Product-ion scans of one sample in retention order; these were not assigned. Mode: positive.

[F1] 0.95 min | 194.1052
135.0286 = 1000 / 107.0307 = 326 / 118.9246 = 208 / 84.9417 = 161 / 178.9096 = 136 / 108.0346 = 131 / 152.9400 = 79 / 167.9588 = 77 / 186.9286 = 72 / 109.0370 = 70 / 123.9409 = 66 / 90.8834 = 65 / 168.9134 = 63 / 194.1033 = 63 / 98.9576 = 59 / 133.9531 = 59 / 171.1196 = 47 / 191.0105 = 42

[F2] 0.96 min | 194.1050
135.0290 = 1000 / 107.0310 = 433 / 186.9232 = 169 / 84.9395 = 123 / 95.0312 = 119 / 148.9604 = 109 / 150.9225 = 94 / 100.9127 = 88 / 104.9324 = 88 / 170.9292 = 86 / 136.9172 = 82 / 176.9567 = 77 / 76.9104 = 75 / 116.9118 = 73 / 172.9361 = 73 / 90.9291 = 71 / 191.9250 = 71 / 102.9302 = 65

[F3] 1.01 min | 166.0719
84.9406 = 1000 / 120.0634 = 614 / 103.0343 = 380 / 79.0342 = 140 / 102.9522 = 115 / 83.9079 = 88 / 81.9265 = 81 / 96.9226 = 72 / 103.9326 = 68 / 81.0498 = 66 / 114.9377 = 66 / 154.9848 = 63 / 123.0757 = 62 / 98.9850 = 60 / 102.0289 = 59 / 119.0504 = 59 / 98.0413 = 56 / 79.9295 = 50

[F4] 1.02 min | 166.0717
84.9404 = 1000 / 103.0374 = 441 / 120.0619 = 427 / 121.0685 = 358 / 80.9244 = 226 / 91.0346 = 201 / 137.0212 = 130 / 120.9657 = 112 / 79.0353 = 110 / 84.0342 = 103 / 116.9459 = 98 / 109.0582 = 92 / 131.0574 = 92 / 100.9169 = 89 / 120.9814 = 83 / 132.9650 = 83 / 83.9232 = 78 / 118.9036 = 78

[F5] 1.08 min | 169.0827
84.9404 = 1000 / 109.0509 = 114 / 107.9272 = 112 / 80.9257 = 91 / 120.9382 = 85 / 109.0244 = 77 / 116.9120 = 67 / 90.8836 = 63 / 79.0345 = 59 / 149.0555 = 59 / 104.0377 = 55 / 96.9186 = 53 / 84.9861 = 47

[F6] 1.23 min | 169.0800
84.9399 = 1000 / 80.0282 = 110 / 152.9407 = 108 / 125.0540 = 102 / 118.9147 = 92 / 80.9265 = 85 / 88.8878 = 77 / 110.0603 = 77 / 138.9820 = 77 / 141.9615 = 73 / 125.9483 = 60 / 108.0243 = 56 / 98.0421 = 50

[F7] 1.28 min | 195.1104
135.0277 = 1000 / 107.0324 = 219 / 154.0587 = 171 / 124.1010 = 119 / 174.9739 = 98 / 123.9405 = 89 / 90.9557 = 77 / 170.9547 = 77 / 185.9041 = 77 / 80.0299 = 75 / 163.0571 = 70 / 168.9101 = 70 / 144.9504 = 68 / 98.9574 = 66 / 157.0172 = 66 / 188.9107 = 66 / 77.0196 = 64 / 128.0003 = 64

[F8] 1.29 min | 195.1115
135.0275 = 1000 / 107.0307 = 361 / 84.9394 = 190 / 174.9631 = 91 / 186.9140 = 68 / 122.0631 = 62 / 83.0417 = 60 / 152.9344 = 58 / 108.0321 = 57 / 134.9104 = 55 / 178.9116 = 52 / 178.9361 = 52 / 130.9982 = 50 / 136.0332 = 50 / 152.9620 = 43 / 166.9186 = 43 / 153.0879 = 35

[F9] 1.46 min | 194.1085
135.0285 = 1000 / 107.0304 = 608 / 108.0334 = 181 / 140.9363 = 138 / 147.0813 = 102 / 102.9525 = 98 / 79.0317 = 96 / 84.9403 = 89 / 117.9126 = 83 / 123.9474 = 83 / 141.1274 = 83 / 117.9799 = 81 / 134.9236 = 77 / 136.9053 = 75 / 98.0404 = 69 / 100.9236 = 65 / 136.0257 = 55 / 152.9374 = 53

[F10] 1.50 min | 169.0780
84.9406 = 1000 / 88.9642 = 190 / 97.9249 = 172 / 122.0722 = 129 / 115.0356 = 127 / 128.0684 = 122 / 139.9873 = 119 / 102.9512 = 114 / 126.9808 = 114 / 116.9165 = 111 / 160.9976 = 109 / 120.9351 = 104 / 142.9702 = 104 / 122.9507 = 96 / 128.9718 = 96 / 139.9450 = 96 / 90.8813 = 91 / 96.0619 = 91

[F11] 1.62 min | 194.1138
135.0290 = 1000 / 107.0325 = 762 / 136.0332 = 204 / 160.8953 = 144 / 118.9262 = 126 / 186.9235 = 126 / 162.8839 = 117 / 159.0668 = 114 / 106.9614 = 112 / 91.0365 = 102 / 84.9394 = 100 / 194.1109 = 100 / 126.1007 = 95 / 168.9146 = 90 / 136.9362 = 88 / 77.0180 = 83 / 124.0824 = 83 / 152.9391 = 75

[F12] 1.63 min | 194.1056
135.0296 = 1000 / 107.0322 = 753 / 90.9280 = 148 / 168.9084 = 132 / 186.9304 = 115 / 136.9344 = 109 / 158.9182 = 105 / 136.0309 = 103 / 137.0565 = 99 / 176.9707 = 93 / 122.9525 = 87 / 119.9408 = 81 / 79.9285 = 77 / 178.8767 = 77 / 83.9067 = 75 / 113.9238 = 75 / 91.0362 = 71 / 105.0276 = 71

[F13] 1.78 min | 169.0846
84.9399 = 1000 / 88.9335 = 121 / 126.0724 = 116 / 90.8858 = 107 / 115.0343 = 107 / 158.9168 = 105 / 152.9594 = 96 / 110.0499 = 90 / 78.9771 = 83 / 144.9450 = 83 / 139.9649 = 81 / 83.9079 = 72 / 138.0679 = 70 / 139.0652 = 64 / 117.0515 = 59 / 150.9022 = 57 / 102.9554 = 44

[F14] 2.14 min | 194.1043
135.0273 = 1000 / 107.0307 = 311 / 178.9037 = 124 / 186.9220 = 113 / 136.0307 = 101 / 148.9330 = 93 / 187.9214 = 88 / 146.0221 = 80 / 145.9567 = 78 / 133.8949 = 77 / 112.0822 = 72 / 119.9316 = 70 / 134.9167 = 70 / 98.0408 = 67 / 105.0508 = 65 / 154.0543 = 65 / 168.9054 = 65 / 124.9745 = 57

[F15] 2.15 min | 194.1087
135.0281 = 1000 / 107.0315 = 430 / 143.9542 = 98 / 186.9258 = 87 / 117.0555 = 84 / 173.9154 = 81 / 108.0344 = 70 / 81.9262 = 60 / 105.0266 = 54 / 151.9224 = 53 / 141.9118 = 50 / 143.9196 = 50 / 77.0179 = 47 / 128.0444 = 44 / 175.9548 = 44 / 186.9588 = 44 / 184.9231 = 40 / 79.0348 = 37

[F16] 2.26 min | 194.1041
107.0315 = 1000 / 135.0282 = 851 / 136.0300 = 108 / 79.0350 = 95 / 186.9202 = 92 / 132.8888 = 63 / 158.9082 = 51 / 116.0068 = 46 / 167.9565 = 46 / 98.0446 = 45 / 124.0947 = 45 / 80.9740 = 44 / 81.0233 = 44 / 116.9508 = 39 / 77.0193 = 38 / 94.0461 = 37 / 100.0546 = 37 / 118.8936 = 37

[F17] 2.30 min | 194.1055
135.0290 = 1000 / 107.0320 = 568 / 194.1052 = 167 / 108.0353 = 77 / 113.9263 = 32 / 134.8607 = 31 / 171.0376 = 28 / 98.0404 = 27 / 179.9529 = 26 / 84.9388 = 23 / 136.0338 = 22 / 105.0507 = 22 / 170.9025 = 22 / 170.9470 = 20

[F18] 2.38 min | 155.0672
153.1232 = 1000 / 125.0907 = 187 / 153.0535 = 147 / 111.0742 = 145 / 82.0453 = 127 / 142.9687 = 122 / 99.0244 = 117 / 113.9445 = 115 / 133.9590 = 112 / 150.9505 = 107 / 127.0790 = 105 / 96.9886 = 97 / 85.9236 = 92 / 102.0040 = 90 / 108.9409 = 85 / 80.9230 = 77 / 139.9156 = 77 / 155.0663 = 77

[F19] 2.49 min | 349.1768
349.1757 = 1000 / 297.8890 = 114 / 313.8492 = 101 / 316.3908 = 99 / 144.9656 = 88 / 258.1404 = 88 / 217.1740 = 84 / 216.0667 = 82 / 213.0276 = 80 / 103.0769 = 78 / 286.9821 = 78 / 150.9701 = 76 / 337.1529 = 76 / 84.0238 = 74 / 158.9794 = 74 / 253.0052 = 74 / 305.1283 = 74 / 331.2152 = 72

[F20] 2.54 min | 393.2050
393.2055 = 1000 / 84.9407 = 130 / 301.8049 = 88 / 120.0613 = 85 / 275.0472 = 83 / 286.9750 = 80 / 306.8641 = 80 / 360.1360 = 76 / 248.3001 = 74 / 170.9866 = 72 / 240.1145 = 68 / 385.0477 = 68 / 142.0053 = 66 / 206.9212 = 64 / 299.9379 = 61 / 304.8844 = 61 / 266.0321 = 60 / 132.9140 = 58

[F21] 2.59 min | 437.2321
437.2317 = 1000 / 224.9353 = 96 / 349.8743 = 82 / 84.0625 = 79 / 409.2130 = 71 / 299.9474 = 65 / 292.8826 = 62 / 335.9849 = 62 / 86.0779 = 60 / 132.9693 = 60 / 102.0380 = 59 / 232.9551 = 59 / 288.7954 = 57 / 344.8743 = 55 / 434.8469 = 55 / 206.9126 = 54 / 243.1938 = 54 / 301.1262 = 54

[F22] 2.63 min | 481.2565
481.2613 = 1000 / 129.0826 = 171 / 299.0069 = 147 / 224.9295 = 138 / 240.1212 = 117 / 371.7788 = 113 / 136.0644 = 111 / 172.0833 = 108 / 321.0057 = 108 / 91.0342 = 94 / 133.9487 = 94 / 411.1959 = 94 / 435.2707 = 92 / 204.8637 = 85 / 239.1411 = 85 / 229.1126 = 78 / 364.1855 = 78 / 378.4434 = 78

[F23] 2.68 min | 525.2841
525.2900 = 1000 / 331.0080 = 109 / 141.0928 = 103 / 330.0481 = 101 / 228.8992 = 93 / 517.3067 = 89 / 80.9242 = 87 / 233.1375 = 87 / 342.6537 = 85 / 201.1142 = 83 / 350.2132 = 81 / 440.2412 = 81 / 188.9109 = 78 / 507.0341 = 72 / 205.8873 = 70 / 405.8015 = 68 / 244.0362 = 66 / 342.9008 = 66

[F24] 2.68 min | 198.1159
91.0348 = 1000 / 109.0362 = 121 / 96.9175 = 105 / 124.0601 = 98 / 92.0381 = 90 / 176.9577 = 74 / 84.9408 = 67 / 194.9827 = 67 / 138.9197 = 63 / 174.9604 = 60 / 145.9160 = 53 / 150.9380 = 53 / 106.0490 = 50 / 185.9065 = 50 / 191.9283 = 50 / 192.9004 = 48 / 141.0125 = 46 / 188.9617 = 46

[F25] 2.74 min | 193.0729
135.0282 = 1000 / 107.0316 = 462 / 149.9959 = 146 / 84.9391 = 132 / 131.9166 = 111 / 167.9373 = 103 / 134.9191 = 97 / 168.9350 = 85 / 187.0124 = 85 / 114.9402 = 80 / 108.0333 = 70 / 149.0580 = 70 / 137.0338 = 68 / 91.0355 = 66 / 120.0639 = 66 / 186.9228 = 66 / 84.9182 = 62 / 183.9031 = 41

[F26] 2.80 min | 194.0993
135.0285 = 1000 / 107.0303 = 293 / 136.0318 = 173 / 98.9565 = 92 / 111.9176 = 91 / 116.9118 = 84 / 81.9394 = 81 / 101.9806 = 73 / 107.1293 = 70 / 129.0575 = 63 / 97.9473 = 62 / 118.8944 = 60 / 149.0674 = 57 / 86.9841 = 55 / 158.9809 = 55 / 137.0302 = 53 / 89.0193 = 50 / 110.8908 = 50

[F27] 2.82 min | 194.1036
135.0281 = 1000 / 107.0306 = 492 / 136.0353 = 185 / 105.0524 = 151 / 150.0906 = 95 / 117.8997 = 81 / 134.0539 = 77 / 172.9429 = 73 / 177.0629 = 73 / 114.8972 = 68 / 180.0762 = 66 / 194.1021 = 66 / 84.9409 = 64 / 122.9845 = 61 / 170.9499 = 59 / 154.9225 = 46 / 190.9736 = 46 / 108.0356 = 42

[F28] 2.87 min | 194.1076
135.0281 = 1000 / 107.0306 = 408 / 97.9738 = 107 / 103.0375 = 88 / 113.9445 = 86 / 109.0567 = 85 / 82.0443 = 76 / 122.9510 = 76 / 127.8741 = 75 / 77.0168 = 70 / 124.0679 = 63 / 131.9040 = 61 / 155.9755 = 61 / 114.8972 = 59 / 90.8838 = 56 / 194.1080 = 56

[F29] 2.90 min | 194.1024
107.0316 = 1000 / 135.0282 = 582 / 136.0390 = 119 / 126.9489 = 79 / 184.8684 = 73 / 85.9268 = 71 / 100.9629 = 69 / 91.0332 = 68 / 174.8883 = 68 / 175.9003 = 64 / 80.9768 = 62 / 98.9551 = 62 / 161.8990 = 59 / 164.9496 = 59 / 144.9597 = 57 / 99.9595 = 55

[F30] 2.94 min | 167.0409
84.9407 = 1000 / 132.9981 = 195 / 120.0632 = 132 / 102.9500 = 92 / 151.0114 = 83 / 114.9876 = 82 / 124.0734 = 65 / 121.0650 = 60 / 100.0111 = 59 / 140.0170 = 54 / 75.0048 = 51 / 152.0124 = 51 / 151.0686 = 42 / 104.0426 = 40 / 118.8997 = 37 / 139.1029 = 28

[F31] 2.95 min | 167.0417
84.9403 = 1000 / 120.0657 = 121 / 151.0094 = 119 / 125.0695 = 76 / 117.0561 = 56 / 76.0102 = 52 / 103.0356 = 52 / 114.9875 = 47 / 118.9001 = 47 / 107.0333 = 46 / 152.9399 = 45 / 116.9297 = 44 / 98.0422 = 40 / 109.0562 = 40 / 75.0051 = 38 / 120.9460 = 37 / 124.0659 = 37 / 150.9457 = 31

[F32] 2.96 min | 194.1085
135.0291 = 1000 / 107.0320 = 653 / 128.9511 = 103 / 136.0321 = 103 / 168.9092 = 101 / 97.9765 = 99 / 152.9383 = 89 / 169.0011 = 87 / 171.0223 = 87 / 133.9535 = 66 / 150.8796 = 66 / 151.0105 = 62 / 160.8987 = 58

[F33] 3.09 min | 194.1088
135.0279 = 1000 / 107.0316 = 909 / 135.0758 = 225 / 98.0401 = 171 / 194.1053 = 104 / 145.0437 = 95 / 84.9390 = 93 / 99.9808 = 91 / 137.0558 = 86 / 175.9910 = 86 / 90.8846 = 82 / 98.9662 = 76 / 150.0033 = 67 / 118.9946 = 54 / 190.9374 = 54

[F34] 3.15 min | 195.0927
107.0302 = 1000 / 135.0280 = 726 / 136.0338 = 398 / 139.0623 = 145 / 108.0333 = 132 / 121.0172 = 114 / 124.0996 = 111 / 168.0690 = 106 / 98.0401 = 103 / 154.0588 = 103 / 185.0586 = 101 / 82.0456 = 90 / 122.0657 = 90 / 84.9368 = 83 / 149.0250 = 83 / 158.9611 = 83 / 150.8815 = 75 / 150.9898 = 75

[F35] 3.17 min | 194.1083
135.0284 = 1000 / 107.0312 = 477 / 194.1048 = 175 / 97.9711 = 78 / 161.0757 = 75 / 136.0287 = 68 / 77.0176 = 67 / 108.0363 = 57 / 136.0674 = 54 / 176.8836 = 54 / 123.0394 = 52 / 147.0250 = 52 / 133.8950 = 49 / 85.9282 = 47 / 95.0291 = 45 / 131.9412 = 45 / 135.9844 = 39

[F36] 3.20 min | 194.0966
135.0289 = 1000 / 107.0323 = 606 / 166.9833 = 88 / 117.0199 = 86 / 108.0333 = 84 / 136.9429 = 79 / 144.0815 = 77 / 84.9380 = 73 / 134.9250 = 72 / 150.0213 = 72 / 174.9507 = 70 / 141.9950 = 65 / 92.8822 = 61 / 133.0750 = 61 / 121.0087 = 50 / 136.0320 = 43 / 99.0434 = 36 / 154.0538 = 36

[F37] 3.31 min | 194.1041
135.0281 = 1000 / 136.0320 = 410 / 107.0325 = 386 / 186.9180 = 135 / 127.0622 = 117 / 160.9766 = 93 / 102.8905 = 91 / 108.0318 = 91 / 99.9580 = 89 / 131.9298 = 85 / 137.0331 = 82 / 169.0855 = 76 / 77.0176 = 74 / 98.0289 = 69 / 108.1138 = 54

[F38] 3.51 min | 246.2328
246.2334 = 1000 / 88.0569 = 325 / 106.0686 = 162 / 102.0731 = 147 / 228.2208 = 131 / 202.2094 = 71 / 89.0597 = 50 / 117.0515 = 38 / 156.1223 = 35 / 158.9544 = 34 / 196.9673 = 34 / 160.0781 = 32 / 199.0539 = 31 / 120.0619 = 30 / 93.0540 = 30 / 191.0658 = 30 / 185.0013 = 28 / 200.1874 = 28

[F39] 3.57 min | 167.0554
84.9398 = 1000 / 120.0635 = 150 / 102.9511 = 116 / 103.0354 = 89 / 142.9898 = 60 / 138.0663 = 56 / 88.9300 = 48 / 121.0152 = 47 / 146.0330 = 47 / 85.9440 = 46 / 86.9541 = 35 / 153.0103 = 34 / 148.0728 = 33 / 124.0701 = 27

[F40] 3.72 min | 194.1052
107.0305 = 1000 / 135.0281 = 595 / 136.0301 = 100 / 154.0632 = 73 / 132.9136 = 71 / 136.9241 = 70 / 113.9474 = 65 / 152.9416 = 63 / 131.9011 = 59 / 95.0282 = 54 / 122.0862 = 54 / 169.9830 = 54 / 135.0540 = 50 / 143.9493 = 48 / 136.0707 = 44 / 151.9656 = 44 / 148.0617 = 43 / 93.0413 = 40

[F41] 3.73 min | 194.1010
135.0288 = 1000 / 107.0317 = 917 / 179.0937 = 133 / 136.0298 = 120 / 108.0373 = 116 / 154.9215 = 114 / 121.0736 = 100 / 160.9382 = 88 / 161.9455 = 88 / 143.0234 = 86 / 181.1206 = 86 / 127.8764 = 82 / 84.9395 = 80 / 170.9460 = 80 / 174.9642 = 72 / 83.0286 = 70 / 124.0723 = 68 / 172.9703 = 68

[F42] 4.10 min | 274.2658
274.2655 = 1000 / 256.2553 = 184 / 106.0679 = 86 / 230.2474 = 71 / 158.9150 = 69 / 84.9414 = 68 / 214.9086 = 68 / 233.9337 = 58 / 222.1322 = 55 / 99.9671 = 49 / 239.2599 = 48 / 200.9450 = 45 / 170.9415 = 44 / 109.0882 = 41 / 102.0737 = 40 / 119.0323 = 38 / 192.8996 = 37 / 254.2339 = 37

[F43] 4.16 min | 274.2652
274.2649 = 1000 / 256.2538 = 185 / 88.0563 = 182 / 106.0691 = 137 / 102.0724 = 53 / 257.2570 = 52 / 174.8869 = 13 / 230.2368 = 11 / 213.9488 = 10 / 107.0673 = 9 / 89.0579 = 9 / 231.2444 = 8 / 83.0104 = 8 / 112.8551 = 8 / 155.0163 = 8 / 84.9410 = 7 / 158.9125 = 7 / 262.8834 = 7

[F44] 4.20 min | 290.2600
242.2382 = 1000 / 88.0578 = 298 / 290.2602 = 296 / 228.9783 = 99 / 90.9573 = 90 / 198.9429 = 74 / 97.0466 = 68 / 163.0186 = 68 / 102.9545 = 64 / 125.0034 = 64 / 144.9481 = 62 / 97.0795 = 59 / 193.0633 = 58 / 118.0691 = 55 / 160.9778 = 53 / 238.9342 = 53 / 253.0470 = 44 / 116.9569 = 43

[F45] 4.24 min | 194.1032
135.0283 = 1000 / 107.0309 = 748 / 79.0333 = 187 / 133.0539 = 107 / 120.0504 = 101 / 117.9810 = 99 / 169.9674 = 90 / 135.0957 = 88 / 113.9188 = 69 / 167.9595 = 61 / 128.9711 = 44

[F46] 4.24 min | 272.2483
254.2375 = 1000 / 106.0688 = 882 / 256.2565 = 772 / 88.0564 = 475 / 158.9156 = 333 / 82.9225 = 271 / 272.2488 = 251 / 212.2308 = 239 / 228.2350 = 216 / 86.0401 = 188 / 226.2357 = 184 / 247.0547 = 184 / 228.2148 = 177 / 210.9012 = 165 / 100.0563 = 157 / 255.2472 = 149 / 194.9360 = 145 / 265.0334 = 145

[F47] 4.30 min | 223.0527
207.0207 = 1000 / 209.0009 = 708 / 210.0012 = 170 / 91.0405 = 144 / 176.9543 = 98 / 206.8880 = 94 / 136.9917 = 91 / 190.9876 = 91 / 188.9595 = 86 / 119.0296 = 82 / 209.0916 = 77 / 124.0453 = 72 / 153.0034 = 72 / 180.9095 = 65 / 161.1785 = 50 / 208.0186 = 50

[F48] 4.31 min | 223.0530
207.0214 = 1000 / 208.9979 = 762 / 190.9879 = 440 / 209.9998 = 177 / 191.9874 = 156 / 169.0235 = 131 / 84.9405 = 107 / 208.0213 = 107 / 176.9676 = 83 / 210.9955 = 74 / 177.0129 = 72 / 152.9896 = 71 / 108.9407 = 67 / 118.9544 = 65 / 128.9709 = 65 / 176.0386 = 64 / 141.9208 = 63 / 151.0085 = 63

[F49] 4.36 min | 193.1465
135.0288 = 1000 / 107.0315 = 227 / 84.9407 = 95 / 178.9131 = 54 / 139.0389 = 53 / 108.0360 = 52 / 131.9874 = 50 / 178.0617 = 46

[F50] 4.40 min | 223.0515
207.0200 = 1000 / 190.9870 = 534 / 209.0061 = 425 / 176.9710 = 297 / 177.0932 = 233 / 149.0130 = 218 / 210.9465 = 199 / 164.9312 = 192 / 102.9320 = 184 / 209.9429 = 184 / 197.9153 = 180 / 184.9064 = 158 / 191.9863 = 158 / 84.9415 = 154 / 179.9595 = 147 / 144.9786 = 143 / 208.0293 = 143 / 167.9764 = 135

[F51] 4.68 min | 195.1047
135.0282 = 1000 / 107.0308 = 648 / 91.0368 = 100 / 105.0274 = 79 / 173.0865 = 61 / 98.0419 = 56 / 135.0877 = 54 / 79.0340 = 52 / 82.0441 = 48 / 121.0502 = 45 / 136.0288 = 45 / 84.9407 = 43 / 133.9507 = 42 / 102.9148 = 40 / 193.0208 = 40 / 118.9302 = 37 / 140.9568 = 37 / 96.9640 = 33

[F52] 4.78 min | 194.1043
135.0280 = 1000 / 107.0310 = 448 / 136.0336 = 104 / 130.0515 = 66 / 84.9387 = 64 / 132.9093 = 47

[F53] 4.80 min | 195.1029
135.0294 = 1000 / 107.0310 = 456 / 98.0439 = 94 / 134.0674 = 68 / 149.0546 = 59 / 171.0157 = 45 / 123.0776 = 42 / 151.0664 = 35

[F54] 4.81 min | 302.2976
302.2963 = 1000 / 88.0563 = 230 / 284.2894 = 157 / 258.2737 = 73 / 195.0095 = 48 / 283.0252 = 47 / 115.0674 = 41 / 107.0324 = 40 / 260.8135 = 36 / 97.0804 = 36 / 176.9546 = 36 / 196.8875 = 35 / 102.0682 = 34 / 120.9444 = 33 / 253.9235 = 32 / 95.0416 = 30 / 201.1026 = 26 / 214.9005 = 25

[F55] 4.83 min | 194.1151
135.0289 = 1000 / 107.0313 = 628 / 108.0326 = 135 / 136.0276 = 132 / 82.0090 = 68 / 137.0342 = 63 / 177.0416 = 51 / 143.9895 = 48

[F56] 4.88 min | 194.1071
135.0287 = 1000 / 107.0316 = 879 / 98.0416 = 118 / 105.0523 = 82 / 111.0485 = 72 / 136.0342 = 67 / 102.9530 = 63 / 129.0297 = 63 / 92.9315 = 59 / 129.0092 = 59 / 77.0183 = 53 / 84.9804 = 49 / 86.9310 = 48 / 153.0718 = 48 / 99.9650 = 46 / 145.9487 = 46 / 173.0003 = 44 / 156.9462 = 26

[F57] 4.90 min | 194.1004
107.0309 = 1000 / 135.0287 = 953 / 194.1021 = 228 / 108.0339 = 188 / 137.0373 = 143 / 77.0172 = 107 / 109.0094 = 103 / 155.9066 = 98 / 105.0532 = 89 / 148.9968 = 85 / 110.0116 = 72 / 105.0281 = 69

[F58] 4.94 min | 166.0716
84.9402 = 1000 / 102.9523 = 171 / 103.0358 = 102 / 120.0669 = 94 / 121.0598 = 72 / 79.0341 = 65 / 84.0219 = 41 / 102.0303 = 40 / 124.0721 = 39 / 148.0052 = 38 / 109.0571 = 36 / 140.9385 = 35 / 81.0237 = 33 / 98.9670 = 32 / 121.9388 = 31 / 121.8861 = 30 / 123.0784 = 29 / 129.9790 = 27

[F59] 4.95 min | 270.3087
270.3052 = 1000 / 186.2088 = 698 / 187.2139 = 184 / 242.9156 = 172 / 97.0843 = 107 / 133.9613 = 105 / 147.0685 = 99 / 229.0455 = 97 / 147.0318 = 93 / 150.9248 = 85 / 181.0577 = 78 / 184.1901 = 70 / 175.9361 = 66 / 183.0187 = 58 / 188.9086 = 58 / 98.8724 = 52

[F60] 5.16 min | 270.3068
270.3070 = 1000 / 186.2098 = 276 / 102.1094 = 80 / 187.2113 = 35 / 184.1965 = 30 / 84.9411 = 29 / 85.0821 = 16 / 181.0225 = 11 / 228.9218 = 10 / 203.0310 = 9 / 185.0231 = 8 / 83.0648 = 7 / 163.1346 = 6 / 268.0381 = 6 / 154.9878 = 6 / 198.9299 = 6 / 196.9333 = 6

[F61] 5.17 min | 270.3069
270.3071 = 1000 / 186.2093 = 343 / 102.1096 = 99 / 187.2116 = 38 / 184.1943 = 33 / 100.0945 = 23 / 85.0842 = 12 / 118.0701 = 9 / 145.8993 = 9 / 108.9821 = 8 / 149.9710 = 7

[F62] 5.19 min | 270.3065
270.3065 = 1000 / 186.2093 = 346 / 187.2133 = 51 / 100.0967 = 29 / 184.1934 = 23 / 102.1073 = 17 / 128.1298 = 13 / 87.0243 = 12 / 158.9169 = 11 / 123.0643 = 10 / 83.0649 = 10 / 123.1000 = 10 / 181.0043 = 9 / 114.1093 = 9 / 160.9212 = 9 / 80.9293 = 8 / 144.0266 = 8 / 114.8998 = 8

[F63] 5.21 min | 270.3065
270.3069 = 1000 / 186.2086 = 347 / 102.1088 = 61 / 187.2102 = 31 / 160.9086 = 24 / 184.1929 = 20 / 114.1106 = 17 / 112.0968 = 15 / 180.0045 = 14 / 247.0442 = 12 / 215.0465 = 12 / 185.1956 = 12 / 155.0644 = 11 / 128.0228 = 11 / 171.0977 = 11 / 103.1108 = 11 / 100.0924 = 11 / 82.0056 = 10

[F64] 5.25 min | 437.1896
437.1906 = 1000 / 128.9390 = 177 / 303.1113 = 155 / 161.1181 = 93 / 347.0218 = 89 / 139.0324 = 84 / 303.8244 = 78 / 158.9474 = 75 / 168.9181 = 67 / 93.0259 = 62 / 248.9045 = 60 / 123.0651 = 58 / 298.9708 = 55 / 256.8336 = 46 / 370.7930 = 46 / 405.1530 = 40 / 435.0619 = 36

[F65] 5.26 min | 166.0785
84.9395 = 1000 / 124.0705 = 226 / 120.0651 = 185 / 103.0426 = 124 / 93.0530 = 100 / 125.9672 = 100 / 95.0294 = 94 / 83.0393 = 83 / 142.0053 = 78 / 83.9212 = 72 / 121.0135 = 70 / 125.0648 = 70 / 152.9465 = 65

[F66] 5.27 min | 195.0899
135.0285 = 1000 / 107.0305 = 995 / 95.0308 = 649 / 121.0124 = 190 / 149.0410 = 176 / 108.0365 = 102 / 171.0115 = 92 / 74.9547 = 88 / 98.9693 = 86 / 165.0243 = 86 / 138.9115 = 81 / 96.0331 = 80 / 170.0675 = 78 / 82.0193 = 71 / 135.0765 = 71 / 149.0931 = 64 / 154.9503 = 64 / 135.9196 = 59

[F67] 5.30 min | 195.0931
107.0312 = 1000 / 135.0289 = 798 / 121.0120 = 378 / 95.0294 = 368 / 136.0324 = 148 / 96.9182 = 84 / 137.0486 = 76 / 149.0938 = 75 / 96.0356 = 57 / 91.0393 = 51 / 98.0413 = 49 / 110.0518 = 49 / 106.0572 = 47 / 154.0599 = 47 / 160.9033 = 47 / 174.9569 = 47 / 152.8934 = 45 / 137.0352 = 43

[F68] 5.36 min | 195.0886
135.0290 = 1000 / 107.0306 = 364 / 95.0304 = 214 / 121.0124 = 122 / 98.0402 = 85 / 149.9467 = 68 / 77.0187 = 63 / 180.9085 = 60 / 156.9434 = 59 / 91.0360 = 58 / 92.0413 = 48 / 138.9909 = 47 / 167.0562 = 47 / 136.0323 = 45 / 105.0528 = 43 / 149.0343 = 43 / 79.0354 = 38

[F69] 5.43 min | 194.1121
135.0290 = 1000 / 107.0314 = 506 / 136.0338 = 214 / 121.0159 = 102 / 148.0187 = 82 / 154.0580 = 78 / 156.9504 = 73 / 158.0002 = 71 / 185.0338 = 67 / 105.0508 = 65 / 192.1724 = 57 / 77.0163 = 55 / 89.0196 = 55

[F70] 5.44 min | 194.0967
135.0276 = 1000 / 107.0315 = 560 / 108.0361 = 111 / 99.8810 = 93 / 109.0304 = 75 / 121.0110 = 70 / 136.0304 = 66 / 126.9195 = 62 / 77.0144 = 56 / 148.0972 = 51 / 176.0685 = 51 / 109.9471 = 49 / 191.9797 = 49 / 166.0608 = 37 / 95.0146 = 29 / 138.0585 = 29

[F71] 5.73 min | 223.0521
190.9875 = 1000 / 207.0211 = 844 / 209.0029 = 754 / 209.9951 = 357 / 168.9968 = 281 / 83.9094 = 246 / 119.0270 = 231 / 84.9388 = 221 / 80.9278 = 206 / 208.0190 = 191 / 149.0224 = 186 / 123.0734 = 181 / 158.9478 = 171 / 210.9932 = 171 / 182.9372 = 166 / 150.0535 = 161 / 128.0365 = 116

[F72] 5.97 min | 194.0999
135.0275 = 1000 / 107.0325 = 399 / 77.0119 = 82 / 127.0956 = 75 / 141.1212 = 60 / 148.9244 = 49 / 80.9753 = 45 / 105.0509 = 40

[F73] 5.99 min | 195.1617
135.0285 = 1000 / 107.0329 = 794 / 139.0993 = 238 / 83.0281 = 141 / 97.0463 = 131 / 134.0675 = 114 / 138.9336 = 114 / 116.9220 = 109 / 98.0413 = 104 / 95.0546 = 102 / 153.0858 = 102 / 100.9201 = 94 / 168.0429 = 94 / 121.0106 = 92 / 105.0534 = 89 / 108.0340 = 82 / 117.0162 = 65 / 123.0643 = 62

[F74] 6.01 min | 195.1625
107.0312 = 1000 / 135.0276 = 742 / 114.9280 = 113 / 136.0464 = 113 / 139.1008 = 102 / 97.0581 = 91 / 177.0089 = 91 / 132.9796 = 84 / 156.9464 = 84 / 124.0965 = 82 / 79.0337 = 80 / 105.0243 = 78 / 136.0310 = 78 / 134.0782 = 58 / 85.9308 = 56 / 166.8906 = 56 / 109.0456 = 51

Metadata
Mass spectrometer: maXis
Sample: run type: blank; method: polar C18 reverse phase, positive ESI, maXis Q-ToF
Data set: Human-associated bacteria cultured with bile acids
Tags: bacteria, cultures, bile acids, anaerobes, LC-MS/MS, metabolomics
MassIVE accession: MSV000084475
